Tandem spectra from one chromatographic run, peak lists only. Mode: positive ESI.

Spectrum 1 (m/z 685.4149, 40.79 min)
226.951 100
430.918 83
512.368 79
346.243 77
683.440 58
682.555 54
136.065 46
534.309 44
355.330 42
179.058 40

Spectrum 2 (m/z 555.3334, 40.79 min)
409.292 100
357.188 81
211.130 66
212.133 34
187.055 25
239.160 24
358.190 19
385.224 18
410.296 18
273.176 11

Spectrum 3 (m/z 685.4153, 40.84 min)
226.953 100
617.509 76
603.324 44
355.056 42
343.216 38
553.319 38
555.394 38
619.430 28

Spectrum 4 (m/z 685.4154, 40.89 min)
226.954 100
682.542 76
617.511 71
619.435 64
265.955 62
683.410 47
401.955 44
620.483 44
159.966 42
291.157 42

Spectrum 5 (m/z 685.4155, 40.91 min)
226.952 100
682.562 92
511.381 79
619.436 74
336.213 64
155.025 59
373.296 56
389.284 56
298.996 51
349.240 51

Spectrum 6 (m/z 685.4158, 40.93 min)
683.493 100
619.428 93
682.539 53
391.305 51
226.953 47
362.929 47
421.229 47
621.461 47
116.087 44
282.245 44

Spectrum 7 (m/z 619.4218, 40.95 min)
617.426 100
226.953 91
158.964 75
115.142 69
617.276 69
264.272 66
265.965 66
490.322 59
349.202 56
377.259 56

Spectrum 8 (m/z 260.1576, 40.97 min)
175.063 100
188.071 10
147.068 10
176.065 9
146.059 7
159.064 6
162.057 6
258.146 5
186.054 5
189.072 4

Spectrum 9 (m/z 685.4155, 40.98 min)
233.181 100
683.437 96
200.957 88
405.252 88
129.988 73
242.921 73
343.216 73
619.447 73
665.465 73
226.950 65

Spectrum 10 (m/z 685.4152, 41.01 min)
176.794 100
620.530 93
393.296 85
257.160 78
359.222 78
665.471 78
121.100 74
362.931 74
511.397 74
335.259 70

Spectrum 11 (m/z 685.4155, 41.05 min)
617.509 100
226.947 74
511.370 49
188.990 45
682.931 45
683.565 45
270.027 40
619.456 40
512.377 32
609.385 28

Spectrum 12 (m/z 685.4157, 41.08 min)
226.951 100
683.549 56
274.117 47
337.219 47
479.053 47
553.337 47
657.630 47
186.051 44
500.153 44
619.439 44

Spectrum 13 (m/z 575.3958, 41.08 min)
437.234 100
441.287 61
572.411 49
573.387 49
145.088 47
146.987 47
183.067 41
226.951 41
300.198 41
573.210 41

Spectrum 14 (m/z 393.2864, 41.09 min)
391.189 100
306.148 50
281.166 46
178.163 41
391.271 41

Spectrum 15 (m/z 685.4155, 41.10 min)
265.961 100
208.003 83
313.170 80
377.097 77
165.050 67
427.265 67
486.375 67
547.405 67
348.979 63
359.020 63

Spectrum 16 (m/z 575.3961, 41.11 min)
374.780 100
144.079 96
157.087 92
173.080 88
371.177 88
457.395 84
540.338 80
211.045 76
302.208 76
437.238 76

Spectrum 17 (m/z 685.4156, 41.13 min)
511.373 100
682.548 90
179.120 84
350.210 81
683.628 81
265.961 74
206.983 71
552.323 68
619.439 68
217.099 65

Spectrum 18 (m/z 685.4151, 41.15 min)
158.966 100
617.513 64
305.967 50
398.346 48
411.905 48
409.250 45
469.332 43
499.126 43
513.389 43
551.333 43

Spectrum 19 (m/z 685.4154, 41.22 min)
401.926 100
608.383 96
186.124 91
315.172 91
362.941 91
481.274 91
528.387 91
683.533 87
226.949 83
319.156 83

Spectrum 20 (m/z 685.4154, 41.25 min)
617.516 100
226.954 79
683.416 76
373.242 73
297.231 67
676.969 64
239.084 61
555.352 61
557.482 61
670.543 61

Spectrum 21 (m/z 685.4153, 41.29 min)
682.628 100
511.375 92
655.509 71
496.300 63
226.956 53
312.263 53
313.187 50
364.936 50
644.594 50

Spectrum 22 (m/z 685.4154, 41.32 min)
226.954 100
97.100 42
158.961 36
347.157 36
617.489 36
278.943 34
618.506 34
619.447 34
286.136 33
342.089 31

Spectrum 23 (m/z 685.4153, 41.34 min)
511.377 100
617.505 78
197.075 73
315.151 56
158.969 54
262.261 49
309.165 49
512.380 49
240.174 46
297.241 46

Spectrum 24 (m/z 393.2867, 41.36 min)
281.172 100
391.203 76
391.239 58
251.041 49
264.268 44
255.059 42
261.187 42

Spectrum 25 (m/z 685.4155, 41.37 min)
617.512 100
242.927 74
269.207 49
617.400 49
645.586 47
226.950 45
357.241 45
186.125 43
643.622 43
310.993 40

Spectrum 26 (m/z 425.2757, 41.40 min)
167.104 100
133.051 58
149.047 54
315.121 53
139.074 39
228.066 39
164.079 37
167.055 37
309.289 37
163.148 35

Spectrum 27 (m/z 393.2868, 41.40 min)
149.024 100
281.174 62
391.224 49
323.140 43
391.177 43
184.075 40
304.175 40
393.290 36
251.046 34

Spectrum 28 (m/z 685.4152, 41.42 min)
619.533 100
354.279 90
229.185 83
414.195 83
419.301 79
637.092 79
682.582 79
165.053 76
356.276 69
386.328 69

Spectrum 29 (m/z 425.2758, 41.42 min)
315.116 100
167.060 90
423.214 84
167.109 56
133.050 50
355.147 50
221.064 48
175.159 46
134.048 44
189.039 44

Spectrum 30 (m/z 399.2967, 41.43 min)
129.989 100
329.242 29
397.190 29
260.096 25
309.274 25
397.318 24
311.296 20

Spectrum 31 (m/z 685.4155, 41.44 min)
353.270 100
682.545 92
139.088 71
554.875 68
343.220 63
511.356 63
624.501 61
108.087 55
315.183 55
410.314 55

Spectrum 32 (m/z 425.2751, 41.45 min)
149.048 100
315.122 74
423.233 62
119.013 49
166.859 49
218.197 47
179.101 45
167.058 40
223.098 40
273.032 40

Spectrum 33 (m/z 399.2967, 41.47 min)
283.266 100
129.984 74
145.045 74
380.325 71
162.098 68
184.074 65
141.123 61
203.015 61
287.153 61
397.322 52

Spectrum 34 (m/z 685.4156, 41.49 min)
226.953 100
353.263 97
299.198 87
362.949 87
321.252 74
158.960 71
369.158 71
554.466 71
553.346 68
337.278 65

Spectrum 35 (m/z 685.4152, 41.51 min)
353.088 100
177.114 92
242.946 92
299.202 88
380.254 84
293.141 80
311.308 80
354.064 80
597.173 80
619.556 76

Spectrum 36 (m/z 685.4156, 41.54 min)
617.521 100
674.318 90
650.872 83
123.117 72
266.172 72
346.240 72
239.094 69
342.017 69
683.634 69
481.146 66

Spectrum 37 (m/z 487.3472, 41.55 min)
349.174 100
445.349 100
216.921 84
192.138 76
353.269 76
421.226 56
485.331 56

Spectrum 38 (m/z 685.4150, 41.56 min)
511.376 100
297.238 94
226.955 81
158.967 69
391.310 67
221.144 61
242.934 61
377.117 61
597.451 61
95.089 58

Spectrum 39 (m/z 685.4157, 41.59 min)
511.376 100
226.954 97
681.553 97
683.440 73
135.007 70
121.010 67
251.131 67
297.238 67
259.189 64
362.926 64

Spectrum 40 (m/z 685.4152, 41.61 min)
682.541 100
608.399 92
298.921 88
206.050 84
618.529 84
301.077 80
195.005 76
195.124 76
255.226 76
287.202 76

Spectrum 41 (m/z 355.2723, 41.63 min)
296.303 100
90.964 76
106.089 55
315.018 50

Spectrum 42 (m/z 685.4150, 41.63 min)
617.505 100
226.953 85
158.964 83
620.528 75
609.423 55
683.580 55
481.333 50
491.913 50
682.542 50
682.849 50

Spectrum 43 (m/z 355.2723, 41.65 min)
296.287 100
241.038 84
101.041 77
100.077 71

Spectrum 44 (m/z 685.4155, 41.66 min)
682.547 100
672.615 60
682.430 57
536.403 55
239.081 50
337.099 50
293.200 47
480.814 47
618.498 47
664.456 47

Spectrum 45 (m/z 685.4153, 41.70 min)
226.952 100
540.389 54
161.016 51
260.191 51
297.248 49
413.271 49
401.955 46
619.526 46
617.532 41
552.347 39

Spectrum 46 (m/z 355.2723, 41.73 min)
218.167 100
99.065 81
261.109 81
337.248 73
340.358 73

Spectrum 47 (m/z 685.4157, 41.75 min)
553.338 100
683.423 74
219.214 69
675.990 69
226.953 66
401.946 60
359.212 57
481.315 57
312.249 54
683.544 40

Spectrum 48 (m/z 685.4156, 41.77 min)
506.399 100
608.382 87
321.245 83
257.144 78
511.382 78
683.526 65
226.952 57

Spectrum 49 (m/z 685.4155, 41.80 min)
226.947 100
511.378 100
265.958 77
610.424 77
283.265 74
136.109 66
235.061 66
321.263 60
394.191 60
135.118 57

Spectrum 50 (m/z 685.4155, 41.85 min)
512.383 100
257.154 93
270.986 83
683.440 83
226.948 80
157.084 70
294.940 70
316.299 70
345.171 67
683.418 67

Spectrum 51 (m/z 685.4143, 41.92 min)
682.617 100
297.237 95
507.285 95
682.554 95
90.977 90
158.959 90
271.204 90
371.246 90
439.275 90
681.860 90

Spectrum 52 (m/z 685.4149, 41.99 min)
226.952 100
681.544 35
405.295 33
607.387 33
682.578 32
132.986 29
362.923 29
401.935 29
481.267 29
619.126 29

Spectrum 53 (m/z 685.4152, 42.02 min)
89.060 100
265.103 89
129.995 75
260.057 71
481.320 71
683.570 71
324.049 68
393.300 68
480.313 68
652.430 68

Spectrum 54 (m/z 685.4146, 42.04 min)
511.373 100
617.505 94
683.457 74
265.958 68
481.249 68
683.415 68
326.211 64
231.200 61
357.205 61
573.383 61

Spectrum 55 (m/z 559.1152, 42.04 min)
150.050 100
299.068 76
359.028 67
488.866 67
519.201 67
95.085 64
289.057 64
355.147 61
170.059 58
221.043 58

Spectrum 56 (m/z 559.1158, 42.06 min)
209.034 100
355.067 81
431.089 81
224.063 79
356.073 65
357.067 65
208.035 58
158.969 53
286.005 53
287.205 53

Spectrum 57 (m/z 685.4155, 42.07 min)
371.225 100
683.429 100
242.931 92
261.220 92
119.091 87
195.102 87
226.952 87
311.050 87
158.967 83
618.503 83

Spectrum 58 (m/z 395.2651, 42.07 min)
393.209 100
211.130 8
267.144 5
282.176 5
393.297 5

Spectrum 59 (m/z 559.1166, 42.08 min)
356.070 100
301.059 96
225.056 95
357.070 93
355.071 91
299.068 88
287.006 82
226.954 72
359.076 68

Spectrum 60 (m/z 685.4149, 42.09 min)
226.959 100
158.964 84
549.297 57
395.292 54
454.251 54
503.384 54
211.095 51
370.363 51
512.395 51
619.543 51

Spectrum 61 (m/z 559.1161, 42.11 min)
357.073 100
223.061 83
225.060 70

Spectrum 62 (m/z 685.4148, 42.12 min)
327.879 100
192.116 87
213.139 87
553.321 87
682.516 87
158.959 83
509.294 83
537.505 83
629.490 83
226.951 74

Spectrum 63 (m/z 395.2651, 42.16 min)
393.212 100
211.133 8
211.077 8
184.072 7
158.967 6
125.000 6
236.231 6

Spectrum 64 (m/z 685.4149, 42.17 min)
226.947 100
186.131 74
385.191 71
619.531 69
353.265 66
336.924 63
224.164 60
494.249 60
282.055 57
421.907 57

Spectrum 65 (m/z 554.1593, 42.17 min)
223.065 100
355.071 94
356.072 45
299.062 38
285.011 38
281.050 30
225.044 25
357.068 23
224.067 20
286.008 17

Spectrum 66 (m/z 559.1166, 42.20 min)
224.063 100
358.068 73

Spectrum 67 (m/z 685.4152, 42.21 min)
353.269 100
226.954 49
683.453 45
137.011 38
395.318 38
491.231 35
393.309 32
184.075 30
511.376 30
683.271 30

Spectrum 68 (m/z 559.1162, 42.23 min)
357.072 100
223.062 96
225.062 79

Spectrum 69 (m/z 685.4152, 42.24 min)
353.268 100
324.736 61
249.146 59
171.009 54
511.364 51
638.356 51
109.023 49
226.962 49
429.088 49
617.511 49

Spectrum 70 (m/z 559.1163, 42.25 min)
353.265 100
225.063 56
358.069 49
557.425 48
357.067 42
223.063 40
87.036 37
465.236 36
286.187 34
302.068 33

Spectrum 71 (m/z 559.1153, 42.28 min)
353.270 100
356.074 55
355.067 53
116.081 42
287.136 42
300.066 42
359.080 42
135.998 40
171.098 40
225.042 40

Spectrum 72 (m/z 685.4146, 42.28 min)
353.263 100
226.952 69
386.182 51
405.310 49
683.523 49
153.048 47
355.071 47
117.096 44
321.187 44
683.574 44

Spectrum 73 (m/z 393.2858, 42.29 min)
149.027 100
144.103 68
393.282 65
247.188 59
120.984 57
223.061 57
391.275 54
275.164 51
184.069 49
391.192 46

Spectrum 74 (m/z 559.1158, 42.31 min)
224.062 100
216.924 79
191.100 61
462.321 58
249.112 55
161.021 50
557.417 37

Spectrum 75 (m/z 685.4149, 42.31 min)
117.092 100
511.382 92
617.500 92
552.390 88
310.919 84
226.950 80
335.225 76
545.310 76
611.432 76
681.628 72

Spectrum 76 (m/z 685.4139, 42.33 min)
226.949 100
137.011 54
648.389 54
367.960 50
619.528 50
554.295 48
618.514 48
153.009 46
186.133 46
465.165 46

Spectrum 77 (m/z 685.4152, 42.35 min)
511.377 100
175.132 78
262.024 75
552.317 75
129.995 69
270.986 69
619.548 69
343.228 66
435.215 63
563.547 63

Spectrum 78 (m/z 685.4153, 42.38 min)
265.955 100
243.135 93
256.982 93
619.534 93
683.904 93
209.037 86
683.459 86
401.931 82
280.997 71
341.131 68

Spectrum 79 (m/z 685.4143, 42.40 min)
682.573 100
413.284 80
294.939 70
275.082 67
169.101 63
227.967 63
271.978 63
423.168 63
551.386 63
433.291 57

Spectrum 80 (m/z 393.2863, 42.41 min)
119.006 100
184.071 100
390.183 78
123.037 74
391.238 74
281.178 63

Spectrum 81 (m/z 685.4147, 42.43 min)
617.422 100
619.527 100
184.080 95
403.276 95
401.939 91
498.901 91
423.365 86
620.520 86
622.445 86
682.545 82

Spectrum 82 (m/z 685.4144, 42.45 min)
681.544 100
289.199 96
421.232 89
217.155 78
301.038 78
467.302 78
335.251 74
511.409 74
545.458 74
616.541 74

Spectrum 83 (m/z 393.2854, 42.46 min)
184.081 100
292.162 89
149.036 82
149.019 70
391.188 67

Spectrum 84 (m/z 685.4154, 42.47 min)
682.485 100
112.118 75
411.354 72
127.107 69
258.150 66
265.966 59
331.298 59
373.223 59
569.305 59
195.010 53

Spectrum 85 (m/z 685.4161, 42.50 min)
226.949 100
121.015 62
397.174 55
174.940 48
380.251 48
683.433 48
465.225 45
518.458 45
683.837 45
362.929 43

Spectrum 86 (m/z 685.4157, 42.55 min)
618.497 100
682.541 74
481.268 58
212.028 49
287.194 49
467.207 49
623.373 49
226.951 47
257.152 42
683.451 40

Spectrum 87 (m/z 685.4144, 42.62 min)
226.952 100
511.368 45
431.909 34
543.384 34
362.934 33
199.121 30
293.281 30
373.241 30
226.127 28
265.955 28

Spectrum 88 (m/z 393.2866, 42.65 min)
379.316 100
186.092 96
149.025 92
391.194 84
90.981 80
281.167 80
391.287 80
325.231 76

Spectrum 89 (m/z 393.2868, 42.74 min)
145.103 100
150.028 87
391.300 87
298.285 83
281.171 74

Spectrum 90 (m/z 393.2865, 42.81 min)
150.030 100
235.138 86
281.178 55
282.178 55
184.076 52

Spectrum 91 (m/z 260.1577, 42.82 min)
175.064 100
176.070 24
147.069 22
188.072 13
146.060 13
200.106 11
130.067 10
189.075 9
161.046 8
186.053 6

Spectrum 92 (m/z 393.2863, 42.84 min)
391.188 100
148.937 36
226.945 35
236.232 33

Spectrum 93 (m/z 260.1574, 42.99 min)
175.064 100
147.069 24
188.071 16
176.070 15
130.065 11
146.060 7
186.057 5
160.074 5
176.112 5
200.108 5

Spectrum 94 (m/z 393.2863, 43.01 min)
149.024 100
305.160 55
391.186 52
125.004 50
167.067 50
187.111 45
391.251 45

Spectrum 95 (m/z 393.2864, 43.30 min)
281.171 100
145.043 64
195.065 61
184.080 58
335.181 55
391.194 48

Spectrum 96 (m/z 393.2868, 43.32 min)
149.027 100
391.200 87
323.165 46
130.060 42
393.292 27

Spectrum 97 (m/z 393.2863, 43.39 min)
149.021 100
281.172 52

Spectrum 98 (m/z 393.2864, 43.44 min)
341.134 100
247.113 86
293.175 86

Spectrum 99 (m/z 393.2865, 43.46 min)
281.174 100
393.290 67
279.100 52
184.077 50
149.019 48

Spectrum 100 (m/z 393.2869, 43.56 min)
158.967 100
235.134 100
124.999 76
215.176 76
333.193 76
281.169 72
264.267 64
349.189 60

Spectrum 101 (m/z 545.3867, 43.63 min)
209.047 100
135.004 82
543.463 78
481.270 73
293.144 65
277.151 45
193.063 43
270.995 39
277.174 39
503.428 39

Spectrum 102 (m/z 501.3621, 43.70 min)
158.964 100
226.951 79
90.976 13
121.012 12
159.967 10
366.896 9
175.016 8
137.010 7
269.123 7
262.142 6

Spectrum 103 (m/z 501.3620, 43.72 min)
158.965 100
226.953 46
294.932 9
223.117 8
345.123 8
499.351 8
160.971 6
154.157 5
159.967 5
472.557 5

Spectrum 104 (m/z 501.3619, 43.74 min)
158.964 100
226.952 42
90.976 15
437.232 12
121.013 10
254.244 7
221.150 7
159.968 6
329.166 6
364.140 6

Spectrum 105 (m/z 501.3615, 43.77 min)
158.964 100
226.950 40
176.976 12
437.234 10
90.979 9
121.013 9
137.007 7
159.966 7
301.932 7
109.100 6

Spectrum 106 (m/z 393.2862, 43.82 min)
377.209 100
124.997 91
391.213 91
184.074 87
281.181 87
137.006 83
361.878 83

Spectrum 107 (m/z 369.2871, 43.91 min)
324.324 100

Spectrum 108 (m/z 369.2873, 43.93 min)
225.162 100

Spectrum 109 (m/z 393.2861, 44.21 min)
393.292 100
391.194 69
149.024 67
265.265 44
172.111 39
184.074 39
281.178 37
298.274 37

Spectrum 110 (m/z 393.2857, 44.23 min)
281.178 100
353.144 86
191.028 69
171.009 66
391.193 59

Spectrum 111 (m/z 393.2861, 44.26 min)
149.023 100
235.004 48
192.103 45
211.133 45
391.193 33
184.071 31

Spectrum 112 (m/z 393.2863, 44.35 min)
393.292 100
149.022 91
125.000 57
391.197 48
142.967 46
281.177 46
337.135 46
161.140 43
226.959 41
301.065 41

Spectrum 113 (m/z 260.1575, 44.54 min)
175.061 100
147.070 15
176.070 15
188.070 14
189.072 11
200.112 7
191.991 5
131.067 5
186.056 5
177.079 4

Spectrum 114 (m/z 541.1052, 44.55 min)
402.309 100
285.192 86
111.027 79
426.344 79
333.123 72
524.281 72
283.050 69
328.984 69
538.005 69
129.988 66

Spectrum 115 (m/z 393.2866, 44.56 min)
149.020 100
214.181 61
251.045 61
281.171 61
184.079 56
251.200 56
165.045 53
391.186 53

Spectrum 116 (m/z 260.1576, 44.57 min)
175.063 100
147.068 12
176.068 9
188.070 9
189.078 9
146.060 8
148.073 8
186.054 8
133.050 5
174.055 5

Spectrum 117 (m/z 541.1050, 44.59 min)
135.003 100
200.955 73
295.150 40
270.995 38
281.060 38
290.116 38
300.062 38
169.065 37
477.332 37

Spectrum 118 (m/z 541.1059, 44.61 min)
135.002 100
301.057 71
539.230 51
150.047 44
237.104 44
307.116 42
337.936 42
538.339 42
282.052 40

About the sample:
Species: Pseudomonas aeruginosa
Acquired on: maXis
Preparation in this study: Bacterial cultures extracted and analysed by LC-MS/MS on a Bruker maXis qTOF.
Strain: PAO1
Genotype: wild type
Title: Paeruginosa PAO1 - PhzF2 metabolomics
MassIVE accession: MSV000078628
